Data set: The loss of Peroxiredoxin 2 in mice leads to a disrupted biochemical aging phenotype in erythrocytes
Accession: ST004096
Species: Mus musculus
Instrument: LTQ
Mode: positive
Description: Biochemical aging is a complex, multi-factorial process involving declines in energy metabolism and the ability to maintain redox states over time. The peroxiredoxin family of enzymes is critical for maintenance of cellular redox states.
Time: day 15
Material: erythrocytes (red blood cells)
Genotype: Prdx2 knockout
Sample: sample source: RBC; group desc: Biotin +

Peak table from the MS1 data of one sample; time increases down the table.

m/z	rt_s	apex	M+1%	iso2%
445.1	136	2.8e4	-	-
194.1	136	2.5e4	-	-
261.1	136	1.2e4	-	-
275.1	136	3.9e4	17	-
284.1	136	2.5e4	-	-
239.2	136	1.9e4	-	-
289.1	136	1.2e4	-	-
164.0	137	4.5e4	-	-
252.1	137	8.6e3	-	-
244.0	138	2.4e4	-	-
245.1	138	1.8e4	-	-
148.2	139	2.5e4	-	-
233.2	139	1.7e4	-	-
301.0	139	1.4e4	-	-
300.2	139	3.7e4	-	-
246.0	140	1.6e4	-	-
410.3	140	8.6e3	-	-
446.1	140	8.3e3	-	-
165.0	141	2.7e4	-	-
178.1	142	2.1e4	-	-
120.2	142	8.4e3	-	-
328.1	143	9.6e3	-	-
445.1	144	3.7e4	23	14
411.5	144	1.7e4	20	-
121.1	145	4.9e4	-	-
533.1	145	1.2e4	22	-
154.1	145	8.7e3	-	-
278.3	146	2.0e4	-	-
445.1	147	3.7e4	26	-
410.7	147	1.0e4	-	-
441.9	147	1.5e4	-	-
468.1	147	1.5e4	32	16
141.2	148	1.2e4	-	-
416.2	148	1.9e4	-	-
183.1	148	1.9e4	-	-
122.2	148	1.1e4	-	-
264.1	149	8.8e3	-	-
300.2	149	6.2e4	30	-
261.1	149	1.7e4	-	-
283.1	149	1.2e4	-	-
305.1	149	9.1e3	-	-
206.1	150	5.6e4	-	-
201.0	150	5.4e4	-	-
184.1	150	2.4e4	-	-
259.9	150	1.4e4	-	-
222.1	150	1.4e4	-	-
419.1	150	8.8e3	-	-
420.1	150	7.5e3	41	-
317.3	150	7.0e3	-	-
319.2	150	2.2e4	-	-
113.2	150	9.9e3	-	-
297.2	150	9.5e3	-	-
328.1	150	2.6e4	-	-
329.2	150	1.6e4	-	-
101.2	151	1.3e4	-	-
412.2	151	9.2e3	-	-
411.2	151	2.0e4	-	-
236.1	152	9.9e3	-	-
325.3	152	9.5e3	-	-
474.1	152	2.0e4	39	15
127.2	152	1.8e4	-	-
410.3	153	8.6e3	-	-
324.3	154	2.8e4	-	-
189.0	154	1.7e4	-	-
284.1	154	2.9e4	-	-
228.1	154	2.5e4	-	-
233.3	154	2.1e4	-	-
411.7	154	1.9e4	-	-
258.1	154	1.6e4	-	-
275.0	154	1.2e4	-	-
267.1	154	7.6e3	-	-
227.1	155	4.6e4	-	-
179.1	155	2.5e4	-	-
214.0	155	2.3e4	-	-
219.1	155	2.3e4	-	-
220.0	155	1.6e4	-	-
215.0	155	1.6e4	-	-
257.1	155	1.3e4	-	-
250.1	155	9.1e3	-	-
441.8	155	7.5e3	-	-
162.1	155	2.0e4	-	-
408.4	155	7.2e3	-	-
193.1	155	1.4e4	-	-
221.0	155	9.7e3	-	-
171.2	156	5.9e4	-	-
192.1	156	5.6e4	-	-
261.1	156	5.3e4	25	-
360.0	156	5.2e4	25	5
299.9	156	3.3e4	-	-
229.0	156	2.4e4	-	-
230.0	156	1.3e4	-	-
302.9	156	1.2e4	-	-
372.1	156	1.1e4	-	-
304.0	156	9.7e3	-	-
586.0	156	9.3e3	-	-
351.3	156	8.4e3	-	-
337.4	156	7.7e3	-	-
277.1	156	7.7e3	-	-
268.1	156	7.0e3	-	-
190.1	156	4.2e4	-	-
